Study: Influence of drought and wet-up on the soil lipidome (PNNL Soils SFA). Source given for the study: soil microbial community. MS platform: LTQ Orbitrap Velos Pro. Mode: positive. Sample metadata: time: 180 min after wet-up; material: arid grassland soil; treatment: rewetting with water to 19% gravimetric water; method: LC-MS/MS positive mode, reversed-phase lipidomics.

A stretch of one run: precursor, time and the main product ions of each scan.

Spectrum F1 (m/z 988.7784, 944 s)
m/z,Rel. Int.
970.9903,100

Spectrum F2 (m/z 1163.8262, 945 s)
m/z,Rel. Int.
655.6536,6
769.9850,6
771.4943,6
789.8954,7
861.9771,6
937.1450,6
1019.8559,9
1094.7618,9
1103.8962,14
1106.0079,10
1115.9458,7
1117.9874,12
1119.6439,9
1128.0189,21
1132.0381,26
1135.7786,6
1145.9541,100
1146.9156,9

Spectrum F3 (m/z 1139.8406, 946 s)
m/z,Rel. Int.
643.4694,35
644.4996,28
661.3253,26
662.4715,22
721.4810,7
793.8987,9
853.8105,9
861.7007,5
868.8318,6
925.6136,6
1008.7823,6
1012.9368,6
1051.7177,8
1052.9005,5
1081.5088,5
1103.9615,15
1107.9448,11
1121.9255,100

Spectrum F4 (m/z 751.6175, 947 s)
m/z,Rel. Int.
435.4935,2
481.5068,1
514.5383,1
605.6772,11
606.5950,1
623.7246,1
629.6608,21
633.6852,2
647.6495,100
648.3076,4
651.7135,1
665.6516,43
666.4726,1
691.6872,5
709.7053,49
733.6041,49
734.6259,1

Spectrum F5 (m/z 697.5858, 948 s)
m/z,Rel. Int.
250.1427,9
252.2271,3
292.1841,3
344.3600,3
386.4039,3
430.3832,3
498.3907,7
524.4423,3
552.5302,4
566.5131,11
592.4612,5
630.6025,13
639.7327,5
648.6046,100
661.6449,9
678.7281,16
679.6619,54
680.6431,11

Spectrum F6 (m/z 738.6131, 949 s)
m/z,Rel. Int.
425.4628,1
549.3244,1
593.3517,1
677.5816,1
678.6632,1
679.5307,5
680.5248,9
693.6135,1
701.6980,2
702.6945,5
703.6682,3
706.6530,2
710.5854,1
719.6461,20
720.6083,100
721.5654,7

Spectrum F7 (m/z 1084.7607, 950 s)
m/z,Rel. Int.
592.4421,4
615.4567,3
625.5004,4
633.3840,5
643.4080,42
647.4835,1
661.4330,100
679.4796,2
901.7626,2
919.7372,3
1048.7823,1
1066.8180,21

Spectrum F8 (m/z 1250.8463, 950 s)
m/z,Rel. Int.
837.6843,7
842.0489,5
852.6362,5
856.6823,5
972.5551,5
995.8514,5
1010.7190,5
1090.6239,4
1102.7291,5
1139.0234,5
1163.9036,6
1164.8887,34
1175.0492,7
1190.8945,6
1214.9983,28
1229.1989,4
1232.9668,100
1233.9521,13

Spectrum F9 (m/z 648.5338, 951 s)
m/z,Rel. Int.
250.1154,11
252.0755,5
421.3839,5
456.3746,4
458.3602,4
470.3156,4
498.4846,5
507.4806,42
512.3975,5
524.2416,5
536.4954,4
538.5135,5
552.5114,5
592.4177,18
606.6539,17
612.5472,5
630.5449,100
631.4521,9

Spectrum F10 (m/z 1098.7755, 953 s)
m/z,Rel. Int.
616.4800,6
633.8375,7
634.4567,10
639.5255,6
643.5083,11
657.4089,29
661.4548,74
671.4224,15
675.4499,95
689.4609,26
703.6295,8
722.7402,9
766.6719,12
933.8946,8
1040.7745,6
1062.9517,10
1067.0243,8
1080.8282,100

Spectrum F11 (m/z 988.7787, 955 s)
m/z,Rel. Int.
111.0437,1
143.0701,2
988.7769,100

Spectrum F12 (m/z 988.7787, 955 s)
m/z,Rel. Int.
970.7916,100

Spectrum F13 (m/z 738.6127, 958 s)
m/z,Rel. Int.
411.4492,2
412.4453,3
482.5804,2
500.4859,2
549.4421,4
566.5690,2
652.5596,2
679.6968,2
680.6611,6
692.6752,2
694.7305,2
702.6572,12
703.5628,5
706.5797,5
710.6747,2
719.6321,27
720.6270,100
721.5833,14

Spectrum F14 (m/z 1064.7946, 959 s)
m/z,Rel. Int.
478.3365,4
514.5345,4
609.5115,19
623.2670,11
627.4450,100
640.6025,7
641.5355,17
738.5278,4
740.5104,4
786.4755,4
826.6583,3
935.9403,4
978.7136,4
996.7855,7
1006.6108,4
1028.7626,7
1046.8186,82
1047.8362,12

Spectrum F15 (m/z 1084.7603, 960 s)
m/z,Rel. Int.
592.4243,6
625.4639,4
643.4175,47
661.3824,100
662.1074,4
679.5213,1
884.8021,1
901.7726,2
919.6811,3
1066.1298,1
1066.8005,16

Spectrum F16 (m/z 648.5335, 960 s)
m/z,Rel. Int.
250.0918,20
252.0818,7
377.1918,9
456.4484,6
470.3589,9
498.4263,6
507.4444,18
512.4553,7
524.4154,6
536.3627,8
538.4889,10
550.4752,6
552.5446,9
591.4130,10
592.3773,64
606.4719,16
630.5106,100
631.4136,7

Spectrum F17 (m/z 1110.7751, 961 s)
m/z,Rel. Int.
530.3256,1
592.4540,4
625.5014,4
643.4113,42
644.4271,1
661.4337,100
675.4200,2
679.4969,2
927.8373,2
945.7755,3
1074.9253,1
1092.8010,21

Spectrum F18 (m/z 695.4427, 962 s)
m/z,Rel. Int.
237.1479,4
260.2367,5
322.2113,3
347.1760,5
453.1814,5
459.2650,4
471.1915,15
479.2333,7
509.2437,15
527.2550,53
535.2961,44
565.3071,7
583.3176,100
591.3592,70
639.3797,93
647.4208,51
677.5920,4
695.4390,27

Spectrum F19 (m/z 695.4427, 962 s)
m/z,Rel. Int.
565.3163,3
583.3444,8
591.4296,1
621.4385,8
639.4227,53
640.1568,1
647.4606,100
648.4813,1
659.6256,1
676.7836,6
677.5898,15

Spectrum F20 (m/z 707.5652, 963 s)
m/z,Rel. Int.
231.1496,16
344.2543,12
477.4388,14
495.4891,3
566.4495,2
576.5056,13
590.5612,9
594.5237,100
595.2368,2
608.4940,59
633.5687,8
639.3188,2
647.5760,9
665.7579,7
671.6632,2
679.5890,7
688.8442,5
689.6347,25

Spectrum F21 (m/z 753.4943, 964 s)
m/z,Rel. Int.
411.4280,5
441.3227,5
514.4508,7
515.4742,4
649.7258,6
695.6240,6
706.5264,5
707.6550,24
708.6022,54
709.7167,5
710.6567,5
717.6088,17
721.6697,6
725.5892,6
733.9810,5
734.8874,44
735.6424,100
736.5567,12

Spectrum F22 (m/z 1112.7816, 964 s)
m/z,Rel. Int.
593.4850,3
594.4612,3
625.4199,3
626.3756,6
627.5432,3
643.4166,26
644.4020,41
645.4183,32
661.4443,41
662.4250,100
663.4370,59
664.1768,2
680.5300,3
929.8040,2
946.8688,2
947.9053,4
1076.7064,2
1094.7828,47

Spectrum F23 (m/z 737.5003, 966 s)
m/z,Rel. Int.
411.4409,5
595.3525,6
596.5378,13
623.5143,6
645.7706,4
647.5037,6
648.6497,4
669.5737,5
677.6856,4
679.6418,6
683.6714,4
691.7421,8
700.9045,6
701.6832,12
705.7257,3
718.7771,37
719.6356,100
720.7039,10

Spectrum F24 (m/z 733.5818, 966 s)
m/z,Rel. Int.
213.1133,2
231.1461,13
344.2322,10
475.5033,1
503.4484,15
521.4211,3
592.5452,3
602.5179,14
616.5361,5
620.5195,100
621.2317,3
634.5011,40
659.5894,2
697.5887,1
705.6037,5
714.6711,3
715.6116,12
716.5436,1

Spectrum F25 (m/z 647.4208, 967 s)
m/z,Rel. Int.
535.3117,10
591.3459,100
592.1227,3
605.6667,2
611.5226,1
628.6766,4
629.5057,14

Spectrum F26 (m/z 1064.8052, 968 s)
m/z,Rel. Int.
609.4391,7
623.5792,8
627.6422,22
636.5470,6
637.5594,6
640.3535,6
641.5575,50
818.8060,5
864.4194,5
911.7735,6
1002.2312,8
1018.6848,7
1028.7841,17
1029.4520,6
1032.9773,11
1046.1493,8
1046.8623,100
1047.8698,15

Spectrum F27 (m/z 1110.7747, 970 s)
m/z,Rel. Int.
592.3593,4
625.4368,5
628.5207,2
629.4474,3
643.3508,47
647.4113,5
661.3738,100
662.3139,2
679.4702,2
927.7041,2
945.8250,3
1052.0062,2
1052.7485,9
1074.8737,1
1078.6912,1
1092.2141,2
1092.8942,21

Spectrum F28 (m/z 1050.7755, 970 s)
m/z,Rel. Int.
173.1280,23
201.1229,30
296.1960,44
314.2072,29
396.3825,28
397.2414,23
409.2800,25
424.3778,32
478.2998,24
493.3982,86
496.3146,21
578.4875,63
581.4026,19
591.3876,38
606.4813,47
609.3948,100
627.4057,27
1050.7865,35

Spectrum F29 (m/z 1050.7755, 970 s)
m/z,Rel. Int.
478.2773,1
496.3113,1
558.3907,5
591.4685,4
609.4271,40
627.4253,100
645.5458,3
719.6440,1
901.8281,4
919.7413,6
937.8014,2
1014.8389,1
1032.7946,26
1050.7769,5

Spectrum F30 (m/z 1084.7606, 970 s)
m/z,Rel. Int.
512.3113,2
578.4810,3
592.4583,4
611.5465,2
615.6134,2
625.4312,3
629.4810,19
643.4326,40
647.4011,48
661.4401,100
662.2122,3
679.5959,2
884.7166,2
901.8129,2
919.7694,5
1048.9117,2
1052.9476,3
1066.7916,39

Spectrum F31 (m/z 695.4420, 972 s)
m/z,Rel. Int.
367.3304,5
385.3163,2
565.4156,3
583.3707,12
591.4028,2
603.6885,2
621.4501,9
637.5657,2
639.4203,91
647.4693,100
648.5419,2
653.7119,2
658.7955,1
659.6195,2
667.5773,2
676.6921,7
677.5854,32
678.4366,2

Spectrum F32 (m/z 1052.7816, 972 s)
m/z,Rel. Int.
558.4759,3
559.4714,5
560.4719,3
592.5033,4
593.4927,4
609.4141,17
610.4372,34
611.4470,28
627.4669,44
628.4390,100
629.4172,74
840.7107,2
903.7748,3
921.0859,2
921.7704,6
939.7501,2
1034.8734,50
1035.8315,2

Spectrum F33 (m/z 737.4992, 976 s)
m/z,Rel. Int.
227.1765,14
255.2669,19
380.3213,4
557.6879,4
564.6338,6
574.6611,5
582.5616,100
595.5470,10
596.5145,42
606.5651,4
624.6183,5
679.7764,6
691.6902,5
701.6402,14
709.6722,5
718.6578,32
719.6328,99
720.6761,7

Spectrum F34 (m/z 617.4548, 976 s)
m/z,Rel. Int.
291.1143,2
353.3102,3
359.2242,2
409.2787,9
421.3727,1
425.2617,6
477.4110,2
479.3571,2
481.3620,11
493.3139,12
531.3097,3
533.4218,4
547.4269,3
549.3694,100
561.3574,2
571.4371,1
581.4736,2
599.4771,22

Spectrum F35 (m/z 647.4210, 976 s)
m/z,Rel. Int.
379.3167,3
423.2547,9
479.2808,42
480.3173,3
534.5239,3
535.3565,46
536.3339,4
579.4117,3
591.4029,100
592.4936,3
605.7138,4
611.5712,3
619.6210,2
628.5878,14
629.5375,42
630.4421,2

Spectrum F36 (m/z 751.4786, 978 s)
m/z,Rel. Int.
588.4738,1
589.6759,4
595.7721,1
596.5883,4
647.5179,25
648.5162,1
665.6830,1
691.5603,1
693.1219,1
704.8564,9
705.5373,100
706.5153,2
709.7347,1
715.6530,4
716.5946,1
732.6909,10
733.6125,33
734.5901,3

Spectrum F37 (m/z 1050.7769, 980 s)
m/z,Rel. Int.
427.3763,1
478.3746,1
496.3524,1
558.4167,5
591.4702,3
609.4417,41
627.4245,100
628.4334,1
645.5058,4
691.5455,1
737.7221,2
820.7940,2
838.7816,1
850.8657,3
901.8436,2
919.8362,8
937.8917,2
1032.8391,22

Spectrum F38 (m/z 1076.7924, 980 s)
m/z,Rel. Int.
173.1279,20
201.1224,28
296.1961,37
314.2060,35
397.2448,28
422.3973,43
450.3938,29
478.3014,17
496.3111,24
519.4129,74
537.4255,24
581.4036,15
586.4907,21
591.3850,46
604.5029,63
609.3962,100
627.4032,28
632.4973,28

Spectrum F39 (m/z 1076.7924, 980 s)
m/z,Rel. Int.
478.3826,1
496.3394,1
558.4337,5
591.3877,6
609.4546,42
627.4810,100
645.4877,3
763.6329,1
846.7217,1
864.7478,1
927.8486,4
945.8215,6
963.8337,2
1032.5588,1
1040.9652,1
1058.3142,3
1058.9333,26

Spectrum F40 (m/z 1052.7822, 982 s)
m/z,Rel. Int.
558.3843,3
559.4507,3
560.4365,3
591.3443,2
592.4148,2
609.4180,18
610.4173,36
611.3606,24
627.3980,43
628.4237,100
629.4296,65
646.5571,3
921.6125,13
938.9734,2
939.7919,3
1016.8995,2
1034.7604,52
1035.6982,3

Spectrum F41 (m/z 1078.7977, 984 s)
m/z,Rel. Int.
479.4492,2
497.3616,2
558.4324,4
559.5089,5
560.5211,3
591.5802,2
592.4102,5
593.4629,3
609.4705,20
610.4933,41
611.4785,30
627.5468,52
628.4978,100
629.5075,66
929.8790,2
947.7819,8
965.9994,2
1060.8979,52

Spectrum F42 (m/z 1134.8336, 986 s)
m/z,Rel. Int.
609.4675,2
610.5557,2
627.4698,11
628.4836,14
1059.8544,3
1077.0306,11
1077.9259,100
1078.6433,2
1118.0342,3

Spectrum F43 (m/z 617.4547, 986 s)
m/z,Rel. Int.
291.0724,2
353.3109,4
359.2390,2
409.2507,4
425.2567,2
477.3853,2
481.3183,4
493.2899,8
531.4374,3
533.4019,5
547.3736,2
549.3722,100
550.0825,3
561.3840,2
571.4826,1
581.4686,2
598.8660,3
599.5005,26

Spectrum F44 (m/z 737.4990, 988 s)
m/z,Rel. Int.
380.3476,10
411.3889,4
439.4234,4
582.5226,59
595.5458,10
596.6510,21
623.5821,5
677.5794,3
678.7433,3
679.5604,19
681.5097,4
691.7469,4
700.7479,5
701.6511,13
705.6236,3
718.7021,44
719.6390,100
720.6140,8

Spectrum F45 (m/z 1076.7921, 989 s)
m/z,Rel. Int.
478.3442,2
496.4317,2
558.3946,6
591.4490,5
609.4249,38
627.4142,100
628.0957,4
645.4599,2
763.6393,1
864.6469,2
927.8520,3
945.7126,8
963.7712,1
975.8779,1
1032.9045,1
1048.8258,1
1058.8812,28
1059.8389,2

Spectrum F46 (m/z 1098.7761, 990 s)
m/z,Rel. Int.
592.4932,5
606.3831,1
625.4673,6
643.5262,48
657.4717,13
661.4423,100
662.6337,1
675.4821,31
679.5115,3
915.8708,2
933.8654,3
951.8126,2
985.8992,2
1054.9268,2
1062.8885,2
1080.8448,28
1081.6743,1

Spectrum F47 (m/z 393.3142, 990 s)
m/z,Rel. Int.
109.0841,3
199.0763,7
211.0981,8
213.0823,3
227.1160,5
241.2063,3
251.1440,7
267.1329,29
268.1468,100
269.1601,31
283.1953,10
291.1758,7
297.2528,5
305.2529,3
309.2106,13
323.2525,8
335.2625,25
375.3161,33

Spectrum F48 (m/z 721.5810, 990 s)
m/z,Rel. Int.
199.1541,1
227.1299,2
245.1725,11
358.2598,8
477.4211,8
495.4039,3
580.5942,2
582.5945,1
589.9889,2
590.5893,12
607.0454,1
608.5039,100
609.2117,2
619.5189,3
685.7170,1
693.6646,4
702.6846,2
703.6279,10

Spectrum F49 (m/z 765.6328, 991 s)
m/z,Rel. Int.
167.1424,1
173.0919,2
376.3928,12
435.4297,11
436.4139,27
439.4246,8
465.4041,2
481.4350,7
587.5511,3
601.5669,2
605.5604,100
619.5745,2
623.5709,23
647.5703,4
665.5820,1
705.6139,2
723.6232,25
765.6337,10

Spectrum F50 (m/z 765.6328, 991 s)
m/z,Rel. Int.
436.5021,2
481.5768,1
605.6831,10
606.6623,1
623.7113,1
629.6562,23
647.6468,100
648.3021,4
665.6426,62
666.3766,3
705.7780,4
707.6826,1
723.7253,44
729.5854,1
746.7704,4
747.6914,44

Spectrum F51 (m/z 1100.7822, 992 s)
m/z,Rel. Int.
626.5577,7
640.2908,5
643.4852,25
644.4939,44
645.4362,35
657.4711,14
658.5502,32
659.5502,24
661.4612,51
662.4700,100
663.4709,83
675.5743,25
676.5062,80
677.4504,59
935.7874,5
1032.7390,9
1064.9581,6
1082.8311,99

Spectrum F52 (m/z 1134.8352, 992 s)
m/z,Rel. Int.
609.4815,3
627.4922,24
1058.8749,2
1076.8939,100
1077.8571,2
1116.9583,8

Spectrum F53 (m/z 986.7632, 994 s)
m/z,Rel. Int.
968.0920,27
968.9182,100

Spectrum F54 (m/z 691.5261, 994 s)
m/z,Rel. Int.
210.9709,6
261.2308,11
279.2179,36
297.3508,5
315.2563,6
451.3058,8
469.2894,18
519.5595,9
522.5772,7
537.5647,19
547.3284,6
603.4464,29
617.5003,32
631.5966,8
655.5978,7
659.4547,100
672.6529,17
673.5971,71

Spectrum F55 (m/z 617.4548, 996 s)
m/z,Rel. Int.
291.1408,2
353.3522,3
359.2567,2
409.3043,9
421.3559,1
425.3405,8
477.3644,2
479.3568,2
481.3548,9
493.3769,13
531.4536,3
533.4879,5
547.4741,3
549.4082,100
561.4207,3
571.5396,1
581.6046,2
599.4932,29

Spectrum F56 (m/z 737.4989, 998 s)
m/z,Rel. Int.
380.3145,6
439.3773,3
539.3410,4
564.5101,4
582.5157,69
596.5214,5
677.7010,4
678.6516,3
679.5824,9
691.6075,4
700.6614,4
701.6038,13
704.5310,6
705.6110,6
709.6416,4
718.6677,35
719.6072,100
720.5587,11

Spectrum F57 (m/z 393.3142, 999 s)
m/z,Rel. Int.
199.0382,5
211.1294,6
213.2325,3
227.1754,3
251.2027,7
253.1450,4
265.1945,3
267.1371,30
268.1531,100
269.1573,30
283.2451,10
291.2662,5
295.2642,4
297.3173,5
309.1909,15
323.3392,5
335.2804,25
375.3091,33

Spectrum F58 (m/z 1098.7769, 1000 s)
m/z,Rel. Int.
544.3624,2
592.4908,4
606.5776,3
625.5900,3
629.5284,3
643.4438,50
647.5125,10
657.4581,29
661.4546,100
675.4518,60
676.4415,2
679.5632,2
915.7606,2
933.8005,5
951.7870,2
1062.8768,2
1080.8585,32
1081.8387,2

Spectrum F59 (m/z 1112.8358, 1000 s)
m/z,Rel. Int.
670.6957,3
702.7386,7
734.7480,12
766.7279,100
767.5081,3
830.7264,5
844.8016,7
862.7969,11
866.7916,6
880.8138,6
898.7617,48
980.8671,9
1008.8177,5
1044.8649,7
1076.8818,3
1080.9053,18
1094.8834,7
1112.8505,17

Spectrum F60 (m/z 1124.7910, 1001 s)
m/z,Rel. Int.
526.3144,2
544.4249,2
592.4938,6
606.4874,3
625.4607,6
639.5495,3
643.4421,49
657.4702,31
661.4585,100
675.4810,70
679.4864,3
693.4752,2
941.8469,3
959.7939,6
1066.3083,3
1066.9874,7
1088.8245,2
1106.8596,41
